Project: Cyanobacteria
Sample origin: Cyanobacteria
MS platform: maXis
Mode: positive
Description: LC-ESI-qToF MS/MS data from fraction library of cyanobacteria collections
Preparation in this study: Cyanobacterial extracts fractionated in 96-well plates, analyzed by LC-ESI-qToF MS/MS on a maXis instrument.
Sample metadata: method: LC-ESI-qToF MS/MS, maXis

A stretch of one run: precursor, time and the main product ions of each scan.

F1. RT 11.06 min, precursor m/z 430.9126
- Large [50-100%]: 226.952
- Medium [15-50%]: 429.320
- Small [0-15%]: 116.143; 116.976; 129.988; 142.137; 149.026; 157.070; 158.964; 185.898; 195.055; 215.904; 221.173; 227.954; 263.114; 294.937; 295.980; 305.140; 312.330; 320.864; 346.991; 362.931; 395.076; 397.233; 415.253; 428.227; 428.729; 429.165

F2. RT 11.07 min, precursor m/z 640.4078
- Large [50-100%]: 569.312; 640.411
- Medium [15-50%]: 105.071; 129.990; 140.059; 158.959; 165.020; 178.088; 226.950; 265.963; 283.260; 304.966; 320.857; 346.290; 385.234; 412.328; 430.904; 457.934; 459.264; 459.815; 583.863; 604.324; 608.382; 610.269; 636.615; 637.258; 637.425; 638.414

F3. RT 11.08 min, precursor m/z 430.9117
- Large [50-100%]: 226.952
- Medium [15-50%]: 158.964; 429.215; 429.320
- Small [0-15%]: 90.972; 119.082; 149.024; 150.027; 160.970; 186.939; 197.979; 227.955; 239.082; 252.885; 261.090; 265.969; 294.934; 358.175; 375.195; 395.066; 397.064; 415.249; 428.228; 429.169; 429.273

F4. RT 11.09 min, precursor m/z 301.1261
- Large [50-100%]: 301.125
- Small [0-15%]: 171.122; 184.889; 185.887; 221.982; 229.068; 243.882; 277.096; 284.177; 299.104; 299.172; 299.217; 299.353

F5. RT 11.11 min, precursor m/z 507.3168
- Large [50-100%]: 226.951; 437.236; 442.303; 469.327; 504.519
- Medium [15-50%]: 185.150; 190.905; 270.319; 272.070; 291.226; 301.174; 306.898; 371.160; 391.789; 417.753; 421.189; 433.234; 433.739; 439.228; 441.257; 459.802; 460.221; 470.323; 472.763; 475.311; 504.447; 505.303; 505.476

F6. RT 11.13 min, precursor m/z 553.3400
- Large [50-100%]: 497.277; 551.351
- Medium [15-50%]: 498.283
- Small [0-15%]: 181.820; 254.282; 282.325; 284.301; 319.009; 352.798; 401.289; 431.388; 441.216; 442.217; 464.315; 464.546; 472.217; 488.272; 496.850; 497.466; 499.282; 507.285; 548.789; 550.343; 550.591; 550.909; 551.224; 551.609; 553.341

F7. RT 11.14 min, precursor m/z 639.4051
- Large [50-100%]: 639.406
- Medium [15-50%]: 569.314
- Small [0-15%]: 200.096; 217.107; 233.977; 253.102; 261.132; 262.130; 265.962; 282.318; 283.255; 284.264; 289.117; 296.942; 298.924; 305.275; 329.163; 392.191; 397.173; 401.940; 417.248; 509.614; 580.573; 592.890; 594.684; 597.269; 636.370; 637.405

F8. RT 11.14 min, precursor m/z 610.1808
- Large [50-100%]: 355.069; 610.178
- Medium [15-50%]: 221.085; 222.083; 239.097; 267.003; 281.053; 285.003; 299.061; 304.970; 311.289; 356.073; 357.069; 573.340; 608.664
- Small [0-15%]: 147.066; 158.962; 217.104; 225.079; 226.949; 282.314; 284.303; 401.989; 442.849; 472.905; 506.581; 521.578; 607.885

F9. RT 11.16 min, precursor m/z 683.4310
- Large [50-100%]: 683.431
- Small [0-15%]: 132.988; 140.051; 147.070; 157.077; 158.963; 165.127; 175.962; 221.083; 226.950; 266.999; 281.047; 281.944; 300.065; 300.917; 341.013; 342.029; 344.426; 355.073; 362.921; 429.093; 458.284; 461.045; 526.278; 531.014; 613.341; 681.398; 681.543

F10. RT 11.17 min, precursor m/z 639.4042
- Large [50-100%]: 639.406
- Medium [15-50%]: 226.951
- Small [0-15%]: 129.120; 140.052; 158.962; 165.017; 199.093; 200.951; 218.923; 228.878; 242.065; 258.095; 259.046; 261.123; 269.871; 283.269; 296.936; 301.181; 311.291; 356.298; 360.163; 362.930; 371.104; 389.673; 434.843; 569.307; 570.308; 586.289

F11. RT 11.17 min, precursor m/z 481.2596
- Large [50-100%]: 481.262
- Medium [15-50%]: 441.300
- Small [0-15%]: 158.959; 166.090; 243.942; 254.298; 256.267; 266.930; 273.187; 275.174; 284.174; 317.082; 343.124; 347.900; 348.862; 415.442; 419.031; 437.091; 439.136; 442.296; 443.326; 461.310; 462.511; 474.578; 478.289; 478.780; 479.261; 479.316

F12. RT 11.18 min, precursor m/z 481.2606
- Large [50-100%]: 481.264
- Medium [15-50%]: 441.300
- Small [0-15%]: 122.096; 187.059; 188.101; 209.116; 229.274; 240.273; 256.264; 265.967; 273.093; 291.230; 337.127; 373.721; 375.227; 441.414; 442.307; 443.316; 446.274; 447.292; 471.744; 474.290; 478.281; 478.486; 479.243; 479.296; 479.335

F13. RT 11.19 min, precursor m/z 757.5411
- Large [50-100%]: 757.540
- Medium [15-50%]: 755.453
- Small [0-15%]: 129.988; 142.050; 143.110; 176.935; 246.123; 290.128; 350.821; 354.795; 430.911; 454.862; 491.878; 497.318; 518.071; 525.354; 525.819; 537.909; 547.339; 563.941; 572.881; 573.333; 589.931; 608.910; 702.987; 716.140; 754.509; 755.562

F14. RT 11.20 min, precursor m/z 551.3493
- Large [50-100%]: 481.262; 549.358
- Medium [15-50%]: 125.068; 127.039; 215.010; 226.952; 226.977; 249.208; 254.287; 256.266; 284.294; 295.169; 298.348; 305.162; 391.708; 393.948; 405.171; 484.989; 516.798; 520.814; 535.533; 548.357; 548.578; 549.315; 549.486; 549.584; 549.790; 549.842

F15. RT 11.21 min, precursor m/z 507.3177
- Large [50-100%]: 141.131; 155.071; 173.086; 226.955; 265.963; 417.738; 437.239; 438.362; 469.336; 504.513; 505.314; 505.515
- Medium [15-50%]: 133.087; 217.067; 246.101; 254.870; 259.118; 281.136; 301.176; 304.974; 332.872; 363.173; 381.200; 392.882; 437.160; 440.155; 463.189; 464.913

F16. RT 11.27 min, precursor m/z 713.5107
- Large [50-100%]: 713.516
- Medium [15-50%]: 711.423
- Small [0-15%]: 140.984; 151.966; 158.966; 197.970; 208.060; 226.949; 227.198; 239.951; 243.954; 252.872; 265.953; 291.936; 300.965; 304.980; 305.085; 315.157; 362.930; 407.171; 441.291; 494.307; 495.862; 496.074; 548.203; 648.096; 678.458; 711.607

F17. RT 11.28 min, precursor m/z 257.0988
- Large [50-100%]: 257.099
- Small [0-15%]: 99.042; 120.987; 129.990; 140.052; 141.013; 149.089; 155.155; 156.111; 187.105; 189.076; 239.143; 254.946; 255.117; 255.149; 255.187

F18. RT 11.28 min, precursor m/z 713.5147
- Large [50-100%]: 713.518
- Medium [15-50%]: 226.949; 711.426
- Small [0-15%]: 151.966; 158.966; 174.942; 184.888; 208.112; 242.908; 253.104; 265.962; 272.086; 317.178; 326.893; 331.870; 341.235; 362.919; 368.139; 441.045; 442.107; 446.281; 447.918; 529.594; 538.928; 647.306; 665.001; 710.302; 711.505

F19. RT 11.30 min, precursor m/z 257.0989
- Large [50-100%]: 257.100
- Small [0-15%]: 90.985; 133.087; 141.060; 181.953; 189.088; 189.165; 208.043; 233.899; 239.151; 240.168; 255.125; 255.162

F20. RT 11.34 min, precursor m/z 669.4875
- Large [50-100%]: 226.951; 362.926; 430.915; 667.406; 669.493
- Medium [15-50%]: 122.096; 469.920; 566.908
- Small [0-15%]: 158.962; 227.957; 265.962; 283.270; 287.256; 294.938; 311.303; 323.348; 401.932; 407.096; 411.235; 415.248; 442.309; 473.358; 498.468; 498.900; 537.907; 602.835; 638.878; 667.648

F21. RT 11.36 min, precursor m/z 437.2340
- Large [50-100%]: 437.236
- Small [0-15%]: 121.004; 135.078; 184.889; 231.082; 252.878; 265.957; 266.083; 286.302; 289.690; 291.152; 291.233; 315.158; 320.861; 350.172; 351.253; 353.128; 365.304; 371.162; 381.350; 395.969; 397.174; 399.251; 434.246; 435.134; 435.228; 435.285; 435.454

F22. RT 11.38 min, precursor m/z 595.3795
- Large [50-100%]: 595.382
- Medium [15-50%]: 362.925; 525.281
- Small [0-15%]: 140.054; 155.974; 158.972; 161.126; 191.172; 200.942; 218.205; 226.952; 246.113; 254.282; 267.223; 269.241; 282.312; 388.854; 430.921; 434.274; 456.844; 457.854; 525.233; 526.286; 527.324; 559.844; 585.384; 593.318; 593.366

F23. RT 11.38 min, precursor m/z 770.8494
- Large [50-100%]: 226.951
- Medium [15-50%]: 158.964; 362.924; 430.916; 498.903; 634.876; 702.868
- Small [0-15%]: 129.985; 227.953; 228.955; 254.079; 265.963; 294.941; 401.967; 469.923; 469.998; 494.565; 513.951; 518.346; 546.294; 555.365; 566.896; 571.046; 635.869; 672.438; 766.493; 768.737; 770.853

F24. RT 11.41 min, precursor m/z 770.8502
- Large [50-100%]: 226.951
- Medium [15-50%]: 362.931; 430.910; 498.900; 566.893; 634.886; 702.865
- Small [0-15%]: 90.978; 107.078; 122.094; 191.181; 265.962; 266.063; 294.941; 352.219; 451.297; 461.279; 468.295; 469.937; 499.262; 520.132; 537.918; 539.362; 540.351; 636.569; 742.949; 766.516; 768.720

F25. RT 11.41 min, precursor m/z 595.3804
- Large [50-100%]: 595.380
- Medium [15-50%]: 226.952; 525.296
- Small [0-15%]: 129.992; 141.065; 149.024; 156.074; 158.962; 169.079; 199.093; 215.087; 252.877; 282.314; 283.322; 299.062; 321.242; 325.060; 362.926; 443.417; 456.330; 482.528; 494.570; 565.452; 576.600; 590.397; 593.299; 593.365; 593.410

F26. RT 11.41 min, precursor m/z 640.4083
- Large [50-100%]: 569.320; 640.408
- Medium [15-50%]: 123.094; 158.964; 199.090; 243.128; 265.953; 283.259; 284.815; 310.206; 312.151; 353.052; 397.923; 401.935; 430.906; 469.924; 502.917; 517.824; 535.357; 553.293; 554.313; 557.243; 558.263; 570.291; 594.404; 594.918; 610.903; 638.385

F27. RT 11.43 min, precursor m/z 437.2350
- Large [50-100%]: 437.237
- Small [0-15%]: 140.052; 149.024; 165.015; 184.884; 203.120; 236.998; 239.049; 252.868; 301.173; 303.172; 304.974; 320.870; 321.862; 344.186; 344.799; 353.127; 355.142; 365.022; 371.161; 375.268; 386.063; 397.967; 404.225; 434.284; 435.142; 435.216; 435.289

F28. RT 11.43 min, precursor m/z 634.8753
- Large [50-100%]: 158.964; 226.951; 362.926; 430.914
- Medium [15-50%]: 247.210; 294.937; 498.896; 566.894; 569.319; 570.309; 617.417
- Small [0-15%]: 150.129; 201.077; 215.092; 253.100; 268.301; 276.116; 290.133; 339.227; 364.932; 427.870; 431.285; 437.237; 451.224; 503.032; 577.442; 590.591; 591.322

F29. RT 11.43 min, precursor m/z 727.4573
- Large [50-100%]: 727.459
- Small [0-15%]: 122.098; 140.052; 157.122; 158.966; 226.953; 253.093; 287.060; 294.936; 301.204; 320.867; 324.214; 331.167; 383.268; 440.163; 455.298; 479.111; 482.266; 508.564; 560.895; 574.361; 592.802; 657.365; 659.357; 660.558; 685.426; 725.124; 725.610

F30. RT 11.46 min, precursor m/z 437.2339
- Large [50-100%]: 437.236
- Medium [15-50%]: 301.170
- Small [0-15%]: 129.987; 153.062; 172.113; 184.907; 185.885; 230.991; 265.959; 294.049; 320.864; 321.132; 321.860; 347.418; 367.788; 388.857; 399.072; 403.338; 434.209; 434.285; 435.230; 435.288

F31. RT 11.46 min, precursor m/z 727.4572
- Large [50-100%]: 727.462
- Small [0-15%]: 147.072; 184.888; 200.965; 221.117; 226.952; 228.960; 252.874; 253.872; 265.959; 303.065; 374.937; 387.872; 409.259; 413.259; 480.974; 498.814; 499.912; 523.311; 547.887; 581.409; 583.388; 591.395; 592.813; 605.407; 661.531; 678.444; 685.430

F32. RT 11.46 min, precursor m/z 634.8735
- Large [50-100%]: 226.951; 362.926
- Medium [15-50%]: 158.963; 265.959; 294.942; 430.921; 431.919; 498.898; 566.874
- Small [0-15%]: 220.872; 235.133; 254.286; 256.267; 266.968; 277.186; 311.290; 335.276; 429.151; 432.920; 466.532; 467.228; 469.964; 495.845; 519.570; 563.831; 565.302; 569.306; 598.381

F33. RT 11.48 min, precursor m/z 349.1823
- Large [50-100%]: 349.184
- Small [0-15%]: 145.960; 169.033; 192.060; 215.031; 282.158; 305.277; 333.911; 334.803; 339.928; 347.163; 347.231; 347.292

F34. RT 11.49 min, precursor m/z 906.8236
- Large [50-100%]: 226.952; 702.865; 903.568; 904.573
- Medium [15-50%]: 158.967; 294.942; 362.930; 430.917; 465.226; 494.570; 498.904; 537.255; 538.254; 547.229; 565.247; 566.891; 605.909; 625.248; 634.879; 770.867
- Small [0-15%]: 45.993; 265.961; 266.970; 520.252; 539.261; 581.278; 607.236; 902.647

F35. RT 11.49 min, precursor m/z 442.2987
- Large [50-100%]: 439.497; 442.297
- Medium [15-50%]: 97.026; 156.990; 166.088; 226.252; 228.124; 231.085; 275.106; 277.955; 298.114; 305.002; 305.096; 375.335; 401.284; 425.190; 439.234; 439.322; 440.281

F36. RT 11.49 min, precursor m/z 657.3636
- Large [50-100%]: 657.372
- Medium [15-50%]: 226.950; 252.875
- Small [0-15%]: 122.101; 145.964; 158.964; 173.154; 200.959; 219.062; 284.903; 320.860; 351.947; 385.169; 401.928; 456.831; 456.867; 492.544; 493.198; 498.885; 508.915; 524.832; 529.219; 546.565; 573.113; 653.405; 654.415; 654.675; 655.357

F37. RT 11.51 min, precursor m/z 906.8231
- Large [50-100%]: 226.952; 903.570
- Medium [15-50%]: 294.935; 362.929; 430.917; 441.294; 494.568; 538.254; 566.891; 626.271; 770.846; 904.574
- Small [0-15%]: 215.112; 265.964; 326.063; 338.044; 504.240; 565.235; 566.257; 581.273; 607.253; 625.261; 634.875; 635.886; 702.865; 731.678; 771.822; 838.848

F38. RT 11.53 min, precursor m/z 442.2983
- Large [50-100%]: 442.301
- Medium [15-50%]: 199.090; 199.216; 239.246; 353.225; 401.253; 405.210; 406.196; 439.254; 439.499; 440.142; 440.242
- Small [0-15%]: 231.083; 246.107; 253.116; 308.903; 337.064; 373.105; 382.334; 387.194; 399.239; 404.898; 439.193

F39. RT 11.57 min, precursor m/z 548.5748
- Large [50-100%]: 156.076; 211.126; 215.092; 228.226; 242.985; 287.155; 297.296; 301.225; 310.304; 312.309; 391.219; 400.747; 409.432; 419.276; 466.258; 481.263; 482.260; 483.285; 492.549; 503.254; 506.578; 508.549; 514.303; 529.385; 545.392; 546.262; 546.383; 546.955

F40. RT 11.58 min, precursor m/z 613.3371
- Large [50-100%]: 613.337
- Small [0-15%]: 150.049; 158.959; 221.085; 226.953; 227.205; 232.901; 239.967; 252.882; 255.236; 299.060; 301.173; 305.162; 356.386; 357.062; 380.251; 410.069; 455.498; 482.228; 570.401; 577.118; 610.185; 610.356; 610.401; 610.457; 610.664; 610.899; 611.360

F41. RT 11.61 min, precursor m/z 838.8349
- Large [50-100%]: 226.952
- Medium [15-50%]: 265.960; 362.930; 498.891; 566.894; 702.864; 771.476
- Small [0-15%]: 108.083; 158.960; 179.112; 187.053; 247.019; 252.862; 292.195; 428.368; 430.908; 440.292; 469.924; 473.335; 504.913; 531.450; 562.362; 577.877; 634.869; 635.891; 636.926; 648.420; 702.794

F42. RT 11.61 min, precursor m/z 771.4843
- Large [50-100%]: 226.951; 771.487
- Medium [15-50%]: 362.922; 430.912; 498.904; 566.886
- Small [0-15%]: 108.079; 158.965; 176.046; 208.873; 227.012; 259.169; 265.992; 266.973; 294.937; 303.148; 310.255; 325.268; 334.966; 431.008; 499.910; 591.390; 634.875; 635.862; 702.869; 707.434; 768.469; 769.646

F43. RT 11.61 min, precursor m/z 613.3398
- Large [50-100%]: 613.340
- Medium [15-50%]: 226.950; 610.879
- Small [0-15%]: 147.070; 158.964; 186.964; 189.010; 197.971; 203.089; 253.100; 282.325; 294.308; 347.172; 375.176; 405.911; 430.919; 446.932; 456.956; 476.744; 481.262; 506.551; 518.550; 542.282; 566.892; 610.564; 611.193; 611.373; 611.429

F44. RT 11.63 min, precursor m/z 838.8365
- Large [50-100%]: 226.951
- Medium [15-50%]: 498.901; 702.862
- Small [0-15%]: 158.969; 173.082; 183.041; 197.975; 226.279; 259.139; 260.130; 265.145; 265.965; 321.714; 326.306; 362.927; 401.931; 402.950; 453.796; 537.909; 566.892; 634.877; 670.406; 714.477; 770.860; 771.493; 772.482; 823.567; 836.560

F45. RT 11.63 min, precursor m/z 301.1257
- Large [50-100%]: 301.126
- Small [0-15%]: 122.096; 162.996; 184.892; 185.177; 187.053; 204.197; 211.134; 232.977; 240.899; 241.276; 244.262; 252.864; 258.274; 259.287; 259.867; 284.174; 298.701; 299.109; 299.154; 299.193; 299.227

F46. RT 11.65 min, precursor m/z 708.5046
- Large [50-100%]: 495.263; 496.268; 663.450; 708.506
- Medium [15-50%]: 129.988; 226.949; 439.206; 551.328; 552.334; 607.398; 664.456
- Small [0-15%]: 140.057; 190.161; 362.930; 432.936; 438.149; 440.211; 496.789; 553.340; 569.324; 572.536; 585.380; 586.083; 608.403; 609.415; 639.441; 642.412; 706.504

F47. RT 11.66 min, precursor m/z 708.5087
- Large [50-100%]: 495.265; 551.328; 663.451; 664.457; 708.510
- Medium [15-50%]: 226.950; 439.204; 496.266; 552.331; 607.393; 608.395; 665.462
- Small [0-15%]: 158.965; 265.965; 269.293; 297.252; 326.224; 362.922; 363.180; 384.148; 401.937; 440.215; 469.919; 495.175; 497.266; 504.828; 553.340; 705.684

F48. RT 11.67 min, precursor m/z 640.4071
- Large [50-100%]: 640.406
- Medium [15-50%]: 122.097; 130.992; 132.986; 158.962; 185.131; 186.088; 199.090; 265.965; 289.232; 297.145; 334.934; 375.188; 379.339; 407.099; 419.032; 440.945; 503.041; 510.564; 529.086; 570.310; 570.866; 572.941
- Small [0-15%]: 300.967; 560.523; 569.323; 573.418; 621.297

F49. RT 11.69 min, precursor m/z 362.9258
- Large [50-100%]: 226.951
- Medium [15-50%]: 158.964
- Small [0-15%]: 90.976; 160.973; 182.896; 226.981; 229.955; 231.085; 248.900; 305.153; 360.224; 361.120; 361.154; 361.237; 361.313

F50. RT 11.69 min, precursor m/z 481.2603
- Large [50-100%]: 481.261
- Small [0-15%]: 144.073; 155.187; 199.101; 226.258; 226.944; 232.087; 233.183; 251.219; 273.921; 286.309; 301.121; 349.059; 349.200; 415.255; 441.289; 442.312; 464.513; 478.157; 479.258; 479.336; 479.403; 479.695

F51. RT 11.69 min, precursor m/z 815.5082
- Large [50-100%]: 150.129; 815.508
- Medium [15-50%]: 151.126; 157.079; 685.441
- Small [0-15%]: 134.092; 149.114; 152.136; 153.149; 224.781; 226.949; 266.970; 362.920; 415.195; 418.022; 428.891; 475.819; 486.287; 488.273; 557.845; 566.874; 571.865; 583.979; 693.219; 737.244; 763.548; 812.688; 812.756
